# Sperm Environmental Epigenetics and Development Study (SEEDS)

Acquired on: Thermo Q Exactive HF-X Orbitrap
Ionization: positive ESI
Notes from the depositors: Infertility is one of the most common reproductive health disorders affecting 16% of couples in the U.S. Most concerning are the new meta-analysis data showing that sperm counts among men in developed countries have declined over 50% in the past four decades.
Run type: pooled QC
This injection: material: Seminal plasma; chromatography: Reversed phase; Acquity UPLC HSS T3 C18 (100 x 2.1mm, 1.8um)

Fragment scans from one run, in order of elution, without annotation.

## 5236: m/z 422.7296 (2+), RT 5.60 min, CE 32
strong (>30%): 72.0808 186.1238 631.3409
medium (5-30%): 88.0394 127.0866 141.1022 169.0973 214.1184 403.2298 532.2731

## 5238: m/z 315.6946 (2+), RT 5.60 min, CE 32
strong (>30%): 84.0807 86.0964 129.1022 196.1444 197.1278 240.1335 306.6895
medium (5-30%): 84.0444 129.0679 307.1892

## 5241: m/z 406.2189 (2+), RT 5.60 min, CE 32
strong (>30%): 72.0811 86.0964 110.0716 201.1235 279.1320
medium (5-30%): 251.1418 341.1775 403.2320 532.2741 583.3165

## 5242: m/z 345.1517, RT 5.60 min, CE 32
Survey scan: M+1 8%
strong (>30%): 345.1522
weak (<5%): 86.2818 86.2924

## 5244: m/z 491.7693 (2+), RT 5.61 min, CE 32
strong (>30%): 86.0964 110.0714 201.1233 491.7692
medium (5-30%): 129.1023 229.1181 266.1614 319.1960 377.7138 432.2406

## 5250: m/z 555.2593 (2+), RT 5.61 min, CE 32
strong (>30%): 129.1022 136.0759
medium (5-30%): 84.0445 84.0808 102.0554 110.0713 221.0926 240.1338 361.2065 555.2629

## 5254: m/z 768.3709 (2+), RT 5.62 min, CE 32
strong (>30%): 110.0716 768.3722
medium (5-30%): 129.1028 138.0550 209.1405 237.1339 405.7147 759.3610 764.5926 1299.6030

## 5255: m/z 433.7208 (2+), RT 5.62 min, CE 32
strong (>30%): 433.7205
medium (5-30%): 72.0807 110.0717 186.1239 201.1235 214.1180 369.1991 536.7437
weak (<5%): 369.7030 844.4523

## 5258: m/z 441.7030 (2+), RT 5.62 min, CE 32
strong (>30%): 347.1658 368.1765 377.1819 441.7028
medium (5-30%): 72.0808 338.6535 347.6636 368.6736 377.6830 433.1905

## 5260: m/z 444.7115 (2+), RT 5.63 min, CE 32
strong (>30%): 380.1904 444.7116
medium (5-30%): 87.0553 371.1818 380.6936 434.7120 435.6949 436.2086 677.3575 719.3781

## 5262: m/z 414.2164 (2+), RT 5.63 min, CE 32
strong (>30%): 72.0809 88.0393 187.1075 370.7013 403.2298 532.2740
medium (5-30%): 168.1131 209.1275 405.7026 514.2619

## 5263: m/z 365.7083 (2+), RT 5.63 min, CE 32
strong (>30%): 70.0652 72.0808 171.1492 532.2740
medium (5-30%): 199.1436 229.1605 233.1277 403.2298 501.2018 631.3406

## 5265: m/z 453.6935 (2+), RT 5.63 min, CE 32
strong (>30%): 72.0807 87.0552 186.1229 426.6778 435.6829 436.1859 453.6880
medium (5-30%): 86.0963 110.0710 201.1234

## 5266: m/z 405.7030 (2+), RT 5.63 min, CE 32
strong (>30%): 72.0809 279.1341 405.7036 532.2717
medium (5-30%): 152.0707 197.0919 251.1392 261.1232 341.1849 403.2293

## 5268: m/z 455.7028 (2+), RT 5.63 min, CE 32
strong (>30%): 110.0714 156.0770 455.7027
medium (5-30%): 72.0810 84.0446 84.0808 86.0965 382.1739 391.1848 446.6978

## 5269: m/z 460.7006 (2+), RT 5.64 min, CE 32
strong (>30%): 70.0652 72.0808 84.0443 84.0806 86.0967 110.0712 120.0808 129.1027 366.1429 435.6817

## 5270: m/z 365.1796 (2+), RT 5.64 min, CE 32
strong (>30%): 70.0653 72.0809 171.1492 501.2061 532.2732
medium (5-30%): 88.0395 199.1448 229.1560 403.2314 631.3389

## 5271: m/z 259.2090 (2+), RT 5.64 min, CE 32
strong (>30%): 112.1123 250.6962 251.1992 259.2118
medium (5-30%): 58.0655 84.0810 85.0286 127.0506 218.8698 389.2820

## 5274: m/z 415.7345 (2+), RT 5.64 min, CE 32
strong (>30%): 72.0809 84.0441 84.0814 86.0968 110.0717 129.1028
medium (5-30%): 88.0393 227.1393 240.1355 313.1499

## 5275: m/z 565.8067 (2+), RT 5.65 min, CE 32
strong (>30%): 84.0445 110.0714 120.0809
medium (5-30%): 84.0810 86.0965 101.0708 129.1023 136.0752 231.1138 544.2465

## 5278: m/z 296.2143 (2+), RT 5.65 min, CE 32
strong (>30%): 296.2143
medium (5-30%): 72.0810 98.0964 116.0706 158.1176 238.1721 299.0613 434.3114 435.3137
weak (<5%): 318.2285

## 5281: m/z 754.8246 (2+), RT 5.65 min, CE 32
strong (>30%): 110.0714 754.8253
medium (5-30%): 129.1024 163.0712 725.3295 725.6638 740.0052 740.3378 740.6680
weak (<5%): 1032.4205

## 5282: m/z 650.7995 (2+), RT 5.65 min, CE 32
strong (>30%): 110.0715 201.1234 650.8008
medium (5-30%): 129.1024 185.1645 421.7175 479.2302 536.7432 593.2878 641.7915

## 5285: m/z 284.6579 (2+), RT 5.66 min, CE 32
strong (>30%): 86.0964 156.0769 188.0683
medium (5-30%): 110.0715 269.1628 455.2234 456.2317
weak (<5%): 138.0536 302.0618 340.1973

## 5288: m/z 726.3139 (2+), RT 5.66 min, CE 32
strong (>30%): 726.3166
medium (5-30%): 110.0714 129.1024 187.0706 256.1442 661.2704 673.7917 1032.4155
weak (<5%): 606.2765 961.3839

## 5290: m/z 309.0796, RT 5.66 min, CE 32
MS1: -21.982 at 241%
strong (>30%): 309.0751
medium (5-30%): 173.0297 191.0401 225.1082 265.0916 291.0727
weak (<5%): 62.9811 218.8652 241.0901 262.8876

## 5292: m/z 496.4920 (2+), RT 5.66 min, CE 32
strong (>30%): 72.0808 84.0444 86.0964 102.0550 110.0715 185.1648
medium (5-30%): 101.0709 129.1026 130.0498 523.9308

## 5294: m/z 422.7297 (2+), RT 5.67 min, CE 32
strong (>30%): 72.0812 186.1238 214.1183 631.3398
medium (5-30%): 70.0650 113.9517 120.0807 141.1023 351.2373 532.2676

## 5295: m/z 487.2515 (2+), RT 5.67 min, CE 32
strong (>30%): 72.0809 186.1239 760.3882
medium (5-30%): 110.0724 127.0874 141.1023 169.0978 214.1184 532.2708 661.3148

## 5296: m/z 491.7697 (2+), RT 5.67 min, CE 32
strong (>30%): 72.0810 110.0712 186.1239 201.1228 214.1186 239.1509 426.7127 450.1946 482.7193 532.2722

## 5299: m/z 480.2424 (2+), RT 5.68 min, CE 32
strong (>30%): 72.0808 186.1237 214.1183 532.2726
medium (5-30%): 88.0393 127.0867 141.1022 169.0971 647.2990 746.3684

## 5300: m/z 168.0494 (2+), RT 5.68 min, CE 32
strong (>30%): 89.9400 90.9478 91.0543 102.9476 104.9636 106.9438 108.9590
medium (5-30%): 71.9293 72.9372 75.9356

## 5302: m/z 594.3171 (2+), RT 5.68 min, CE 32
strong (>30%): 84.0445 86.0964 110.0715 129.1022 203.1026 231.0975 243.1421 360.1396 616.3439 715.4127

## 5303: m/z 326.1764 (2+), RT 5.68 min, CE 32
strong (>30%): 70.0652 84.0445 110.0712 187.1078
medium (5-30%): 183.1499 188.1108 251.1534 326.1761 338.1815 524.2789

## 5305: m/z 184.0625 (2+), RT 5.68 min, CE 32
strong (>30%): 91.0543 152.0366 161.0416 203.0341
medium (5-30%): 138.0391 138.5305 142.0176 147.5361 158.0134 170.0457

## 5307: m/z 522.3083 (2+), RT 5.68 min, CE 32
strong (>30%): 84.0445 84.0809 86.0965 101.0710 110.0715 129.1024 136.0757 239.1503 256.1768 369.2607

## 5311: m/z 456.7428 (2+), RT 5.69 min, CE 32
strong (>30%): 86.0965 110.0714 201.1234 456.7433
medium (5-30%): 129.1022 183.1126 229.1180 248.1572 266.1614 684.3641

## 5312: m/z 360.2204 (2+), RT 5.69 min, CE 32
strong (>30%): 110.0714 360.2178
medium (5-30%): 79.6169 87.0556 102.2091 302.8136

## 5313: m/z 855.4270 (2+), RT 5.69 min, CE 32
strong (>30%): 532.2729 855.4218
medium (5-30%): 239.1505
weak (<5%): 181.1333 241.1290 256.1765 259.0921 403.2293 416.1782 533.2750

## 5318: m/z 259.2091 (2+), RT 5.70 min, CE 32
strong (>30%): 84.0444 85.0287 86.0320 130.0500 241.0840 250.6956
medium (5-30%): 112.1124 142.0180 148.0611 277.0883

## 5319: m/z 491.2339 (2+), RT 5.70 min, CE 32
strong (>30%): 491.2340
medium (5-30%): 72.0808 186.1237 426.7113 532.2733
weak (<5%): 214.1184 362.1928 427.2156 450.1953 482.7214

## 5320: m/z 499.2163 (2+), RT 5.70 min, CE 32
strong (>30%): 340.1579 361.1689 499.2170
medium (5-30%): 186.1240 331.6454 340.6580 361.6687 370.1738 434.6956 490.7064

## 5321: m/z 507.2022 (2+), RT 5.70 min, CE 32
strong (>30%): 72.0808 186.1239 214.1181 369.1557 433.2034 433.6758 455.1962 455.6971 507.2025
medium (5-30%): 498.1984

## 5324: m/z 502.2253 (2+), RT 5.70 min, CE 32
strong (>30%): 502.2249
medium (5-30%): 72.0809 87.0552 437.7037 450.1974 475.1882 484.1912 484.6936 493.2115 493.7121

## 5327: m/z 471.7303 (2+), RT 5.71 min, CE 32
strong (>30%): 72.0808 88.0394 186.1236 187.1072 428.2134 532.2732
medium (5-30%): 168.1129 169.0967 471.7339 647.2984

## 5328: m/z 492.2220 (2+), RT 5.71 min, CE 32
strong (>30%): 72.0808 186.1238 214.1181 427.2139 483.2218 533.2727
medium (5-30%): 169.0961 427.7154 483.7190 532.2764

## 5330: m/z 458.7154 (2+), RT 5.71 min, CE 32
strong (>30%): 86.0965 110.0716 201.1230 202.1260
medium (5-30%): 84.0807 88.0390 111.0756 129.1026 203.1301 302.7856

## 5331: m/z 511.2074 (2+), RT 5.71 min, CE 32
strong (>30%): 86.0964
medium (5-30%): 84.0445 84.0808 101.0710 110.0714 129.1022 187.1441 197.1289 215.1390 571.2867

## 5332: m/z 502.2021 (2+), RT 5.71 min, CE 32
strong (>30%): 72.0808 87.0550 364.1767 428.6996 437.7034 450.1946 475.1881 484.1915 493.2112 493.7146

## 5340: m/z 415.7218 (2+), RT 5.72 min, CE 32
strong (>30%): 72.0809 186.1240 403.2303 617.3254
medium (5-30%): 127.0868 141.1023 169.0977 214.1183 274.1874 518.2597

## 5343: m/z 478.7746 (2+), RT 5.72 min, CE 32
strong (>30%): 84.0809 129.1025 478.7748
medium (5-30%): 102.0551 130.0864 147.1133 204.1348 240.1340 275.1720 374.2424

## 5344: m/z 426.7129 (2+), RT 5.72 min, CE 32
strong (>30%): 426.7128
medium (5-30%): 72.0809 186.1238 214.1186 274.1871 362.1915 403.2293 450.1995
weak (<5%): 362.6937 418.2016

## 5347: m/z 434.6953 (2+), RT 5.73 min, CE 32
strong (>30%): 340.1583 361.1686 370.1746 434.6957
medium (5-30%): 70.0653 142.0478 290.0868 340.6550 361.6641 370.6758

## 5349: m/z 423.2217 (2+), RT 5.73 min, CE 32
strong (>30%): 70.0653 72.0809 171.1493 647.2994
medium (5-30%): 70.0290 186.1242 199.1438 229.1567 532.2711 616.2416

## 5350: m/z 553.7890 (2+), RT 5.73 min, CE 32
strong (>30%): 84.0448 86.0966 101.0708 110.0713 129.1022 201.1240 488.2378 553.7857
medium (5-30%): 84.0809 197.1297

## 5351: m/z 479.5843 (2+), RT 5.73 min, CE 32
strong (>30%): 72.0809 186.1236 214.1175 532.2671 746.3740
medium (5-30%): 127.0878 141.1020 169.0965 647.2967 855.4150

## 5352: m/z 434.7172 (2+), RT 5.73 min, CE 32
strong (>30%): 70.0653 142.0478 340.1577 361.1681 370.1745
medium (5-30%): 290.0855 331.6425 340.6558 361.6645 370.6751

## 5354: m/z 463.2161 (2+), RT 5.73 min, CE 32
strong (>30%): 72.0811 86.0962 110.0717 463.2134
medium (5-30%): 152.0713 201.1235 251.1398 279.1334 532.2733 647.2978

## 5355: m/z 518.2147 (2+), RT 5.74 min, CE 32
strong (>30%): 84.0445 86.0965 110.0714 156.0769 201.1236
medium (5-30%): 84.0809 88.0394 101.0710 129.1023 403.2299

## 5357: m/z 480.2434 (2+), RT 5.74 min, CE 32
strong (>30%): 72.0808 186.1238 532.2712 746.3764
medium (5-30%): 127.0863 141.1030 169.0975 214.1183 647.2943 747.3592

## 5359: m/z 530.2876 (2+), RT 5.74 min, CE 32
strong (>30%): 84.0444 86.0966 129.1025 147.0766 203.1029 226.1192 231.0975 243.1423 360.1405 488.2825

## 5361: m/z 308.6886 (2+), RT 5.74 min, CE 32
strong (>30%): 110.0714 308.6893
medium (5-30%): 72.0811 156.0780 299.6837 300.1853 433.3069 434.2905 461.3028 479.3125

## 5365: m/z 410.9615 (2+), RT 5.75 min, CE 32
strong (>30%): 72.0809 110.0716 129.1028 187.1080
medium (5-30%): 84.0810 130.0503 147.0769 404.8831 476.2473 476.5848

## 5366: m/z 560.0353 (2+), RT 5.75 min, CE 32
strong (>30%): 84.0444 84.0808 86.0965 110.0714 129.1021 667.9995 714.0207
medium (5-30%): 147.0771 708.0137 714.3573

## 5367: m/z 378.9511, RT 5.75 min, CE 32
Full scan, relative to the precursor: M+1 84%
strong (>30%): 70.0657 72.0807 84.0446 84.0809 110.0712 148.1382 322.1827 346.1672

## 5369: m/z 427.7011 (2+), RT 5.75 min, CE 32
strong (>30%): 72.0811 84.0447 86.0971 110.0719 186.1240 214.1191 362.6945 403.2297
medium (5-30%): 129.1020 418.6965

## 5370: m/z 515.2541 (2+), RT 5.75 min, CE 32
strong (>30%): 72.0809 84.0445 86.0965 110.0714
medium (5-30%): 84.0810 101.0712 102.0553 129.1024 131.1179 185.1649

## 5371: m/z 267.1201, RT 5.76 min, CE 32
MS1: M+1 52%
strong (>30%): 267.1237
medium (5-30%): 59.5509 61.7897 82.2159 101.0057 120.0806 144.5586

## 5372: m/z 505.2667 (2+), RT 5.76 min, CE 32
strong (>30%): 72.0808 84.0444 84.0810 86.0963 110.0715 129.1021 201.1243 505.2644
medium (5-30%): 70.0655 101.0710

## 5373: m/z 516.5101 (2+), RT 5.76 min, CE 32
strong (>30%): 84.0445 86.0965 110.0714 156.0769 201.1236
medium (5-30%): 84.0809 101.0711 129.1024 585.0688 589.3255

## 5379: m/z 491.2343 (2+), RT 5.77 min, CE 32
strong (>30%): 72.0808 84.0447 86.0966 110.0716 136.0758 491.2343
medium (5-30%): 84.0808 462.2423 482.7503 580.7900

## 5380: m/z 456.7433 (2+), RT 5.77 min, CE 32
strong (>30%): 72.0808 84.0444 84.0809 86.0966 110.0712 129.1029 201.1236
medium (5-30%): 101.0711 120.0811 184.0726

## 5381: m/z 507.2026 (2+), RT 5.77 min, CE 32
strong (>30%): 72.0808 84.0444 86.0965 110.0714 185.1647 201.1230
medium (5-30%): 84.0807 102.0550 129.1023 130.0503

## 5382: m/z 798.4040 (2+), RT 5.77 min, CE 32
strong (>30%): 634.7969 635.2965 798.3978
medium (5-30%): 110.0714 129.1020 187.1437 197.1293 215.1394 691.3395 1268.5879

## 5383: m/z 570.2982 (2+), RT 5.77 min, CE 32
strong (>30%): 84.0445 84.0809 86.0965 101.0709 102.0551 110.0715 129.1023 201.1235 566.2934 570.2941

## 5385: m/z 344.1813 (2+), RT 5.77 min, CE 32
strong (>30%): 120.0656 197.1290
medium (5-30%): 74.0599 84.0443 86.0966 102.0548 129.0655 129.1023 225.1236 326.1697

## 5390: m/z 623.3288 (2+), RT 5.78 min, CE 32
strong (>30%): 86.0965 110.0715 129.1023 185.1649 754.3763 754.7102 760.3829
medium (5-30%): 130.0500 755.0434 760.7144

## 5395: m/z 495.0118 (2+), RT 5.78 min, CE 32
strong (>30%): 70.0653 72.0807 84.0437 84.0812 86.0961 88.0394 110.0715 120.0803 129.1017
medium (5-30%): 87.0549

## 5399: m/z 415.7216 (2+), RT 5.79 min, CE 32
strong (>30%): 72.0808 186.1241 403.2283 617.3255
medium (5-30%): 88.0394 127.0871 169.0971 214.1186 274.1866 518.2479

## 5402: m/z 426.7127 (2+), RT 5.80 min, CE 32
strong (>30%): 72.0810 84.0447 84.0809 86.0966 110.0714 129.1030 216.0324 310.0183 507.7659

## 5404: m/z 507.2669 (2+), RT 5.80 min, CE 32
strong (>30%): 86.0965 110.0714 201.1235 507.2675
medium (5-30%): 84.0808 129.1024 229.1178 266.1602 344.1427 785.4168

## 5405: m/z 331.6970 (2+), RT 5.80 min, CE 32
strong (>30%): 175.1196 313.6868 322.6915 323.1934 331.6964
medium (5-30%): 70.0650 110.0708 112.0877 312.1773 314.1859

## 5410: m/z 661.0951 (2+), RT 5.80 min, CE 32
strong (>30%): 101.0709 110.0715 129.1018 185.1644
medium (5-30%): 102.0548 130.0503 147.0770 201.1233 213.1599 786.3778

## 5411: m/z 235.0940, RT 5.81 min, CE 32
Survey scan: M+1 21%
strong (>30%): 235.0933
medium (5-30%): 120.0801 189.0430 220.9823
weak (<5%): 58.9104 84.9593

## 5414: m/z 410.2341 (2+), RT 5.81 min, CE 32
strong (>30%): 84.0809 410.2372
medium (5-30%): 84.0446 110.0718 129.1019 130.0867 136.0760 281.1490 442.2723 460.2795

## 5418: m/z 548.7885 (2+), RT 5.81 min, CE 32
strong (>30%): 84.0445 84.0809 86.0965 110.0714 129.1022 185.1647 548.7845
medium (5-30%): 101.0710 147.0768 187.1081

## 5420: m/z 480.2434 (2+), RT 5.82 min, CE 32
strong (>30%): 72.0808 129.1024 186.1239 532.2750 746.3688
medium (5-30%): 84.0809 169.0968 214.1191 457.7694 647.2982

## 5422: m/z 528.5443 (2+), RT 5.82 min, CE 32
strong (>30%): 84.0443 84.0808 86.0965 110.0714 129.1020 185.1651
medium (5-30%): 101.0709 102.0548 627.6493 627.9868

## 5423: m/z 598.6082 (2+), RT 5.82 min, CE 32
strong (>30%): 84.0443 86.0966 101.0707 110.0714 129.1021
medium (5-30%): 84.0814 120.0804 126.0551 189.0869 217.0789

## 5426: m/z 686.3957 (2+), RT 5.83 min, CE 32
strong (>30%): 129.1023 686.3857
medium (5-30%): 110.0716 130.0500 147.0763 187.1448 215.1396 240.1350 484.3088 614.9764

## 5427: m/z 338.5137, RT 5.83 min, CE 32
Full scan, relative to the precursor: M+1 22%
strong (>30%): 83.0600 84.0812 86.0966 110.0715 129.1024 201.1243 218.8675 219.8649
medium (5-30%): 50.0391 307.2029

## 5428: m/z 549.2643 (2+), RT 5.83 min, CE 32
strong (>30%): 84.0445 86.0965 110.0713 130.0501 147.0765
medium (5-30%): 84.0809 129.1023 161.0920 189.0867 452.2271

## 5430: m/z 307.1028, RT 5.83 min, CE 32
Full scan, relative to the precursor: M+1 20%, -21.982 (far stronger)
strong (>30%): 216.0484 307.1027
medium (5-30%): 158.0188
weak (<5%): 149.0672 160.0349

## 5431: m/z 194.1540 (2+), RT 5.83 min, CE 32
strong (>30%): 84.9599 103.9396 135.0445 147.9656
medium (5-30%): 69.9343 87.9452 115.9394 134.9591 162.0166 165.9780

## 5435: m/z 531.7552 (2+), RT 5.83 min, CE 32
strong (>30%): 84.0446 84.0809 86.0965 110.0714
medium (5-30%): 101.0711 120.0813 129.1026 136.0746 185.1656 201.1235

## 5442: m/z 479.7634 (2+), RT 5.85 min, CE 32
strong (>30%): 72.0809 84.0809 110.0714 129.1023 186.1237 187.1066 532.2638
medium (5-30%): 86.0963 473.5838 746.3667

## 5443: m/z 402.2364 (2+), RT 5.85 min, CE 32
strong (>30%): 110.0715 402.2424
medium (5-30%): 84.0807 91.6818 302.7653 357.0835 547.8958 673.8987

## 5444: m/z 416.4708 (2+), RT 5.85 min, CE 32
strong (>30%): 72.0807 84.0442 84.0808 86.0965 110.0718 129.1028 147.1127 186.1239 201.1233 361.2068

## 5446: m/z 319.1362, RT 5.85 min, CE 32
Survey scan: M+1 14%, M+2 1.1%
strong (>30%): 319.1362
medium (5-30%): 261.1308

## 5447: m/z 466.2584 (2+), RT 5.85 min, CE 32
strong (>30%): 74.0601 129.1023 140.0708 203.1028 231.0980 261.1555 701.4200
medium (5-30%): 72.0810 243.1354 360.2249

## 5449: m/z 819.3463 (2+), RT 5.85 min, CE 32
strong (>30%): 819.3397
medium (5-30%): 129.1024 130.0496 147.0767 633.2794 676.3260 962.3697
weak (<5%): 256.1446 661.2728 977.4209

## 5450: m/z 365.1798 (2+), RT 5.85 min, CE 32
strong (>30%): 70.0652 501.2055
medium (5-30%): 70.0290 229.1547 291.1192 299.6328 342.1796 387.1636 473.2106 484.1776

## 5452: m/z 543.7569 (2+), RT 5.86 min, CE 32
strong (>30%): 84.0446 84.0810 86.0965 101.0710 110.0715 129.1021 130.0501 147.0767 234.1084
medium (5-30%): 217.0813

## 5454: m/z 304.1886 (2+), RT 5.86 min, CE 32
strong (>30%): 85.0285 227.1279
medium (5-30%): 60.0811 125.0963
weak (<5%): 97.1015 143.1066 144.1017

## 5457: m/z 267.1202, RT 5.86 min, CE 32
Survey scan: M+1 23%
strong (>30%): 267.1206
weak (<5%): 70.0654 81.0704 107.0101 120.0806 142.8566 183.0999 223.1279

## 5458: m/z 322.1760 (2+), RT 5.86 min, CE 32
strong (>30%): 57.9116 61.2488 72.9368 110.0709 156.0765 208.8801 304.1580 313.1772

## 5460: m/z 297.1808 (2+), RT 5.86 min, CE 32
strong (>30%): 299.0616
medium (5-30%): 89.0600 103.0391 265.0194 281.0507 283.0304 300.0621
weak (<5%): 73.0470 266.9889

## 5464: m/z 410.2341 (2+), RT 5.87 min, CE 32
strong (>30%): 84.0808 410.2306
medium (5-30%): 86.0969 110.0711 129.1020 130.0871 136.0762 294.1735 442.2715 460.2791

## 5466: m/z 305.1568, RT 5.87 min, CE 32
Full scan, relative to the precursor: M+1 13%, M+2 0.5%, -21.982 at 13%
strong (>30%): 305.1570
weak (<5%): 85.0283

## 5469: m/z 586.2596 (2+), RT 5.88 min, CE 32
strong (>30%): 201.1235 586.2607
medium (5-30%): 86.0965 110.0714 175.1190 253.0926 462.2457 472.2044 577.2688 714.3329

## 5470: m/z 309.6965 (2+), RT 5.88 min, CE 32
strong (>30%): 110.0714 309.6966
medium (5-30%): 84.0808 256.1856 264.1833 278.1806 287.1872 300.6920 334.2372 481.3263

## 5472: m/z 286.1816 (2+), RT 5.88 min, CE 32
strong (>30%): 116.0706 143.1180
medium (5-30%): 70.0652 86.0964 171.1125 188.0682 189.0715 239.1505 256.1774 369.2581

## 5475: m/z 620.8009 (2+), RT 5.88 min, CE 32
strong (>30%): 86.0964 110.0714 620.8022
medium (5-30%): 101.0712 129.1023 185.1648 201.1249 643.2833 751.3782 757.0505

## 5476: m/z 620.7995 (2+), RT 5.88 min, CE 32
strong (>30%): 86.0964 110.0714 620.8016
medium (5-30%): 101.0708 129.1025 147.0764 185.1651 201.1227 751.0463 757.0491

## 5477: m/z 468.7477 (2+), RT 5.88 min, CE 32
strong (>30%): 110.0713 147.0766 384.7047 468.7496
medium (5-30%): 70.0652 84.0441 86.0964 129.1021 130.0496 201.1235

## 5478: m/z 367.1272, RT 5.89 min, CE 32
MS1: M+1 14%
strong (>30%): 321.1219
medium (5-30%): 145.0164 189.0441 207.0542 233.0701 277.0960
weak (<5%): 110.0721 163.0286 251.0821

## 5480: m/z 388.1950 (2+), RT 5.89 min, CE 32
strong (>30%): 58.4560 61.8108 70.0651 84.0810 89.1858 97.2881 110.0720 120.0831 129.1023 262.8384

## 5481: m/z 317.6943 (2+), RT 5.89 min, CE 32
strong (>30%): 84.0809 110.0713 284.1709 299.6830 308.6891 317.6944
medium (5-30%): 129.1022 156.0764 266.1642 315.1944
